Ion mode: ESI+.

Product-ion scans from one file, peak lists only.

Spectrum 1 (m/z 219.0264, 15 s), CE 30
62.9824 (96)
82.9455 (999)
90.9768 (133)
105.0015 (95)
144.9692 (103)
159.0503 (922)
177.0608 (212)
219.0266 (232)

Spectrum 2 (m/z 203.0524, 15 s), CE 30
203.0525 (999)

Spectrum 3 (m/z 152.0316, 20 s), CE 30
56.0506 (93)
59.9002 (95)
106.8564 (112)
110.0602 (157)
134.1225 (134)
149.8644 (109)
152.0318 (999)

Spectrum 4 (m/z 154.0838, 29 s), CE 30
55.0587 (60)
64.0235 (57)
84.0813 (86)
135.9454 (86)
145.1598 (63)
154.0845 (999)

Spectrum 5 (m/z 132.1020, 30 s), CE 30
86.0970 (999)

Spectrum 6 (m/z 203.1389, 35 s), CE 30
86.0972 (999)
203.1393 (38)

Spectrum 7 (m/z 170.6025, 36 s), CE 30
69.0708 (164)
86.0972 (724)
90.0555 (31)
110.0717 (999)
138.0663 (33)
156.0769 (36)

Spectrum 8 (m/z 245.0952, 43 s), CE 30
125.0707 (80)
181.0966 (999)
245.0946 (41)

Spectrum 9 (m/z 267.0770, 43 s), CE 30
176.0557 (37)
203.0793 (399)
267.0777 (999)

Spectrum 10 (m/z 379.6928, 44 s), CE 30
70.0658 (999)
72.0814 (172)
112.0868 (39)
115.0868 (46)
127.0864 (451)
155.0813 (196)
197.1032 (51)
212.1022 (40)
259.1389 (33)
327.1293 (32)
331.2078 (79)
333.1867 (87)
351.1814 (100)
370.6879 (46)
379.6921 (651)

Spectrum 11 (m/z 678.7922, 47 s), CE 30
204.0765 (39)
286.0827 (31)
314.1128 (17)
317.1246 (38)
357.1189 (19)
399.1300 (97)
417.1407 (63)
613.7817 (26)
619.7798 (22)
620.2763 (19)
628.7871 (65)
629.2851 (28)
648.7773 (35)
652.2669 (20)
654.7825 (53)
655.2849 (19)
660.7840 (51)
661.2758 (105)
661.7726 (18)
669.7881 (334)
670.2855 (150)
678.7934 (999)

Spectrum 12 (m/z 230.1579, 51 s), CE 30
70.0659 (999)
71.0692 (535)
230.1579 (426)

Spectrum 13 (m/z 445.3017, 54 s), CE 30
70.0660 (884)
215.1392 (999)

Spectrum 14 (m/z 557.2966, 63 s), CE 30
70.0660 (999)
263.1393 (777)

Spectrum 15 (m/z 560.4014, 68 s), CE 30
72.0816 (999)
86.0971 (229)
171.1492 (663)
199.1441 (534)
217.1544 (74)
245.1857 (64)
316.2231 (327)

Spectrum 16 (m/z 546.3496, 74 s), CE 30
70.0660 (999)
159.1129 (45)
229.1549 (987)
318.2029 (30)

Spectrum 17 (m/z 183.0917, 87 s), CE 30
113.9639 (11)
115.0544 (7)
183.0917 (999)

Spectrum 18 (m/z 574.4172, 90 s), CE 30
86.0972 (999)
199.1807 (445)
227.1755 (386)
231.1706 (80)
344.2546 (365)

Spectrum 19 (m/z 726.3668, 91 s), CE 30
70.0658 (999)
72.0814 (45)
86.0969 (289)
141.1018 (36)
183.1488 (99)
185.0916 (228)
187.1074 (32)
211.1436 (76)
213.0863 (820)
284.1591 (82)
302.1338 (252)
308.1600 (34)
312.1543 (170)
326.1701 (352)
397.2433 (170)
425.2384 (135)
726.3646 (783)

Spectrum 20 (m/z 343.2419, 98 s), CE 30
70.0660 (999)
71.0693 (262)
86.0971 (157)
87.1003 (54)
183.1494 (206)
184.1528 (286)
211.1440 (100)
212.1478 (182)
246.1895 (59)
343.2419 (353)

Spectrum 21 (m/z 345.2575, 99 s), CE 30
72.0817 (401)
73.0850 (136)
86.0972 (999)
87.1004 (371)
185.1651 (267)
186.1686 (343)
213.1598 (230)
214.1633 (378)
231.1715 (42)
232.1737 (65)
345.2579 (90)

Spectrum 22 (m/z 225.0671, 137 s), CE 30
86.0970 (34)
94.0292 (46)
179.0603 (61)
180.0637 (164)
207.0550 (237)
208.0585 (999)
225.0654 (175)

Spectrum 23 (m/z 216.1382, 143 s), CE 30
159.0677 (49)
216.1382 (999)

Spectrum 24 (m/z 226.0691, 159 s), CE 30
180.0643 (195)
208.0592 (999)
226.0697 (788)

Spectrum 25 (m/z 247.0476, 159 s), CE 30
78.2692 (18)
78.3277 (21)
78.9259 (25)
90.5618 (25)
121.4286 (25)
126.0818 (23)
209.6583 (26)
247.0471 (999)

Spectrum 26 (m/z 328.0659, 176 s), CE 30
70.0659 (58)
72.9913 (29)
82.0659 (36)
94.0653 (30)
100.0221 (33)
128.0530 (168)
129.0567 (104)
130.0487 (137)
131.0520 (92)
146.0269 (103)
147.0308 (69)
148.0226 (104)
149.0262 (49)
172.0425 (139)
173.0460 (143)
174.0375 (148)
175.0413 (122)
190.0318 (70)
191.0350 (207)
192.0265 (73)
193.0310 (157)
328.0663 (999)

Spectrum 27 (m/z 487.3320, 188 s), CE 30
244.1701 (999)

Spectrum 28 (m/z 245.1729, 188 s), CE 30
159.0679 (14)
160.0714 (24)
173.0790 (8)
245.1727 (999)

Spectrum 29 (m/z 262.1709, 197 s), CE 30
57.0709 (23)
58.0740 (9)
159.0679 (24)
160.0715 (47)
161.0744 (41)
162.0549 (12)
163.0585 (32)
164.0611 (27)
262.1708 (999)

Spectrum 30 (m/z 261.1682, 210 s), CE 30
175.0628 (17)
176.0665 (35)
261.1680 (999)

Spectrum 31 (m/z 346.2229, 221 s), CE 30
68.9229 (190)
171.1566 (221)
185.1464 (206)
241.1438 (220)
269.1390 (485)
346.2232 (999)

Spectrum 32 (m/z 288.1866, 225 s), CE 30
55.0552 (11)
159.0674 (8)
160.0718 (17)
161.0756 (11)
163.0586 (17)
164.0612 (13)
172.0763 (8)
173.0797 (9)
174.0837 (9)
175.0590 (10)
184.0759 (8)
185.0797 (17)
186.0833 (19)
187.0914 (8)
198.0918 (12)
199.0954 (29)
200.0979 (45)
214.1151 (7)
228.1300 (9)
242.1443 (10)
288.1871 (999)

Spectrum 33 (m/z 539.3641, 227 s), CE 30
185.0837 (33)
270.1852 (999)

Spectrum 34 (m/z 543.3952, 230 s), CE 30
272.2000 (999)

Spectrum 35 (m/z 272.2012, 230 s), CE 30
159.0672 (31)
172.0751 (12)
272.2001 (999)

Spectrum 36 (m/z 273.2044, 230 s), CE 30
159.0679 (12)
160.0714 (18)
173.0789 (6)
273.2043 (999)

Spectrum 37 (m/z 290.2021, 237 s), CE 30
57.0707 (5)
159.0682 (31)
160.0716 (48)
161.0739 (37)
162.0551 (14)
163.0585 (25)
164.0603 (20)
173.0789 (11)
290.2021 (999)

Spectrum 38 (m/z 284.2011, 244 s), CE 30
159.0680 (24)
172.0758 (24)
184.0757 (38)
185.0836 (59)
186.0916 (16)
284.2007 (999)

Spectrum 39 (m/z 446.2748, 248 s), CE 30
116.8523 (102)
119.0857 (187)
175.1114 (136)
181.8443 (107)
203.1066 (549)
220.0229 (104)
235.1329 (138)
263.1285 (200)
277.1429 (378)
341.1963 (121)
369.1899 (867)
389.0046 (109)
446.2743 (999)

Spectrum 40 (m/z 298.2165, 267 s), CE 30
159.0679 (27)
172.0755 (27)
184.0755 (51)
185.0834 (77)
186.0910 (15)
298.2163 (999)

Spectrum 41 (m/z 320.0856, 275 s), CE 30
160.0218 (7)
201.0484 (127)
292.0901 (14)
320.0855 (999)

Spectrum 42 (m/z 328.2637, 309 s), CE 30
159.0681 (17)
172.0758 (9)
328.2637 (999)

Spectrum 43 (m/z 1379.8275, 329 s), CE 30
315.1051 (145)
409.2926 (188)
503.2461 (42)
555.3508 (97)
701.4085 (999)

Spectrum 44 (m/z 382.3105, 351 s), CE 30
159.0676 (36)
172.0751 (61)
382.3093 (999)
